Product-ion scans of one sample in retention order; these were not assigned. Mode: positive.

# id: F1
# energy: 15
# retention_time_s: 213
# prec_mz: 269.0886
m/z	Rel. Int. (%)
72.9369	38
103.9586	54
125.9525	44
148.9233	31
150.9079	29
151.9056	31
156.0462	36
157.0868	31
187.1104	56
188.8979	46
195.2078	37
198.8680	29
199.1332	31
200.8888	32
206.8679	28
209.8775	32
226.9213	34
227.8804	44
229.1292	33
233.7925	100
248.0658	46
249.7814	28
END

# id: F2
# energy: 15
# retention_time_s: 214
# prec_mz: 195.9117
m/z	Rel. Int. (%)
72.9377	70
96.9613	63
107.9438	100
112.9786	82
116.9373	52
120.9572	96
132.9033	77
138.9636	82
169.9191	59
END

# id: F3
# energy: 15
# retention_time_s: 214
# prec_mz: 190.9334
m/z	Rel. Int. (%)
100.9383	16
107.0492	17
130.1213	100
130.9079	18
132.9051	26
135.0461	19
135.0527	20
146.1008	23
END

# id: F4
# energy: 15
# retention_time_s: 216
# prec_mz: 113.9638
m/z	Rel. Int. (%)
61.9190	34
79.8770	39
89.0308	100
97.9218	56
112.1033	34
END

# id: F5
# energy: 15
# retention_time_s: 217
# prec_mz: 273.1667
m/z	Rel. Int. (%)
91.0561	18
116.9456	19
128.8728	32
131.9148	27
132.9009	52
133.1391	17
134.9733	16
148.9083	63
149.9104	35
150.9104	17
155.8595	49
173.8690	34
180.1474	18
191.9455	67
193.9123	20
195.9087	21
200.8872	31
212.2453	28
222.8423	20
248.0529	24
260.1277	30
273.1647	100
END

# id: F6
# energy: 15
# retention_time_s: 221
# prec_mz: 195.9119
m/z	Rel. Int. (%)
55.9063	34
62.8836	22
72.9369	13
78.9912	100
84.9622	20
90.1229	21
96.9619	28
100.8974	31
101.8613	18
101.9515	13
120.9527	21
129.1290	26
130.0642	15
136.8983	15
146.8228	22
151.1388	18
173.1952	14
175.1927	23
181.1738	15
181.8616	24
183.8238	18
191.8582	17
END

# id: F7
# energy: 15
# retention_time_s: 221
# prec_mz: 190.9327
m/z	Rel. Int. (%)
107.0486	100
110.1277	46
120.9451	31
129.0987	51
132.9033	41
133.1377	57
135.0435	49
150.9119	29
152.9082	63
160.0405	31
168.9247	37
179.0582	51
184.1518	53
END

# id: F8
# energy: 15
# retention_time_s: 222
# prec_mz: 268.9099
m/z	Rel. Int. (%)
98.9736	35
112.9231	56
113.9656	46
120.9523	39
126.8751	39
128.0599	50
133.9333	48
139.8638	80
139.8753	41
141.8758	43
141.9332	39
150.9174	100
166.9327	63
185.0475	69
185.8866	37
202.8545	35
209.8759	91
210.8822	48
211.8704	35
212.8790	56
217.8965	87
228.8777	48
END

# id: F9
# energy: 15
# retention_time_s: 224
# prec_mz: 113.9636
m/z	Rel. Int. (%)
55.9184	100
70.9148	62
74.9420	29
84.0029	43
84.9788	31
88.9496	67
94.0509	27
94.1230	39
100.1012	31
101.0038	47
101.0417	29
END

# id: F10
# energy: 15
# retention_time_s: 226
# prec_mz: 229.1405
m/z	Rel. Int. (%)
126.9098	35
132.9016	83
146.9596	22
148.9090	38
149.9050	72
150.9123	100
150.9180	72
159.0560	45
159.1024	22
165.0808	23
168.9251	95
173.9308	38
175.9206	22
178.1800	41
185.9276	35
191.1047	51
206.9150	22
229.1439	54
END

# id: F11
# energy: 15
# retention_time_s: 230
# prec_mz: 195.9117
m/z	Rel. Int. (%)
72.9365	100
96.9607	50
118.9179	93
120.9415	47
120.9514	57
136.9281	47
138.9520	76
138.9650	87
139.0845	50
143.1313	83
166.8020	50
END

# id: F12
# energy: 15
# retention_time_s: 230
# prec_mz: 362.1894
m/z	Rel. Int. (%)
133.9131	29
150.9149	23
160.0471	25
171.9621	32
176.9327	47
178.0042	40
180.0485	33
180.9427	21
199.8399	39
203.0555	100
220.8684	29
226.8587	63
233.8342	34
250.1769	21
263.2602	22
280.8494	25
307.8315	24
317.9870	22
323.2476	32
337.7230	28
356.6754	28
362.1905	47
END

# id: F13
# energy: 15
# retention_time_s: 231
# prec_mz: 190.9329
m/z	Rel. Int. (%)
105.0733	100
109.9045	30
118.0686	35
130.9097	24
132.9038	29
135.0460	94
147.0075	70
148.0514	24
150.9697	44
153.0458	21
164.0337	39
165.0708	35
END

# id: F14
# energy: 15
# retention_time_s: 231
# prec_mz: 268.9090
m/z	Rel. Int. (%)
129.9706	46
132.9007	67
133.9106	41
133.9827	100
148.9196	56
150.9143	38
156.8875	87
157.8943	51
159.9946	92
160.9802	46
186.9179	44
190.9263	54
192.8701	43
199.9327	46
200.8501	41
208.8624	92
209.8659	44
210.8823	85
211.1974	49
216.9443	36
232.9528	59
END

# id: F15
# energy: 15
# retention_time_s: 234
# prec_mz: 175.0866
m/z	Rel. Int. (%)
87.9432	72
96.9608	53
117.0567	100
132.0686	53
136.0232	94
167.0142	50
175.0835	61
END

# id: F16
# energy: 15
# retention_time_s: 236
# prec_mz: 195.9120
m/z	Rel. Int. (%)
73.9443	27
76.8748	54
79.0854	25
85.9816	29
106.0606	84
107.9006	48
110.0429	27
115.9644	41
117.9616	55
120.9510	100
126.1022	52
138.9611	25
143.0995	80
165.0712	71
167.2037	43
178.0751	27
178.1965	46
185.8047	41
188.0113	84
190.7814	73
END

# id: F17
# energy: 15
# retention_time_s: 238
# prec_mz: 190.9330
m/z	Rel. Int. (%)
79.0544	77
107.0501	65
108.9735	62
110.9752	60
114.9789	74
116.1516	45
132.9018	100
132.9051	36
133.0659	40
135.0444	43
176.0120	65
END

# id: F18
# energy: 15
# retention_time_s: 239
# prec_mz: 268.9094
m/z	Rel. Int. (%)
84.0809	37
98.9629	41
120.9549	73
121.0653	44
130.8538	37
132.8777	37
132.9052	54
139.8647	51
141.0650	38
141.8724	51
149.9037	100
171.0462	80
181.9369	41
182.8700	39
185.9443	56
187.9064	66
198.9296	48
208.8701	39
210.9394	61
212.8610	46
225.0797	39
228.8931	51
END

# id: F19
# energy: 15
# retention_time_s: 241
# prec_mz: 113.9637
m/z	Rel. Int. (%)
55.9482	43
69.0195	62
78.9368	38
87.9374	77
108.9541	100
END

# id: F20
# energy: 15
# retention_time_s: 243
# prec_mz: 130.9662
m/z	Rel. Int. (%)
87.4107	61
100.0268	48
100.9583	100
119.3573	61
END

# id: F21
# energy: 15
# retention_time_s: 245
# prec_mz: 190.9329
m/z	Rel. Int. (%)
91.6214	49
118.0420	100
174.0837	72
END

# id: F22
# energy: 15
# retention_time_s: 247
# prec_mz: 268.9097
m/z	Rel. Int. (%)
105.9546	35
132.9034	62
133.9140	67
141.8795	27
148.8983	100
165.9948	33
166.0970	71
167.8730	27
185.8788	58
197.8708	62
198.9204	56
201.8571	29
209.9451	27
213.8775	35
227.0234	38
247.8679	40
255.8548	40
END

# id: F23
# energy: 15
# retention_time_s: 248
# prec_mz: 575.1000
m/z	Rel. Int. (%)
127.0883	36
129.0639	62
130.0640	36
161.0602	38
170.0559	84
178.0975	65
180.1157	42
184.1151	100
243.0742	62
249.1228	36
250.0489	40
269.1130	93
275.1739	36
302.8212	38
303.1789	53
392.1370	80
410.1848	64
426.2303	47
466.2417	62
471.7158	45
511.7434	51
573.2769	45
END

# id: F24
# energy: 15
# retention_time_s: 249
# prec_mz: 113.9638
m/z	Rel. Int. (%)
83.9570	50
87.9127	68
94.0785	86
109.0806	100
END

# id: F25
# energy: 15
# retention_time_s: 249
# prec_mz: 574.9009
m/z	Rel. Int. (%)
129.1031	100
136.0780	91
140.9079	59
154.0855	61
159.0898	93
160.0777	61
170.0672	68
172.1933	59
194.0777	86
200.7989	93
205.9257	66
211.1044	59
254.1629	89
258.0091	89
286.0536	73
318.3002	82
320.3915	70
335.8989	91
452.2370	70
485.2304	70
486.2224	73
496.7118	64
END

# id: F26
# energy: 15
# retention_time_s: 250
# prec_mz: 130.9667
m/z	Rel. Int. (%)
65.6254	68
74.9382	100
END

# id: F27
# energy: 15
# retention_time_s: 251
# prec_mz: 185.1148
m/z	Rel. Int. (%)
72.9388	35
80.0495	29
81.9899	27
84.9471	23
84.9587	100
98.9604	31
98.9868	81
100.9559	83
100.9599	51
132.9058	35
167.9173	45
END

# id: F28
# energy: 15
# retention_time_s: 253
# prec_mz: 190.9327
m/z	Rel. Int. (%)
88.0702	21
113.9639	56
126.0749	41
132.9022	55
135.0452	100
150.9106	24
165.0697	26
188.9355	21
END

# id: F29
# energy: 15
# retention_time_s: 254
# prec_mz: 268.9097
m/z	Rel. Int. (%)
95.9654	48
115.9623	63
125.9373	53
130.9079	32
133.9105	25
155.8610	29
157.0832	67
166.9375	32
171.0977	47
172.8661	36
180.9188	44
181.8739	26
182.9373	33
193.8711	26
208.8999	32
209.9344	44
210.8841	100
214.8970	33
226.9284	56
242.1279	34
243.0121	26
261.8121	41
END

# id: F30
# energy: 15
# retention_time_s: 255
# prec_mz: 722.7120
m/z	Rel. Int. (%)
101.0700	28
224.1446	24
285.1694	24
302.9972	25
352.0952	24
443.2477	36
451.2508	37
481.2837	33
520.2077	29
550.3101	31
592.3188	35
606.8198	33
613.6776	30
625.2472	26
625.9979	41
646.3087	31
679.5645	45
692.4988	26
693.8707	48
699.0385	36
699.3652	57
722.7095	100
END

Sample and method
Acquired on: Waters SYNAPT G2-S
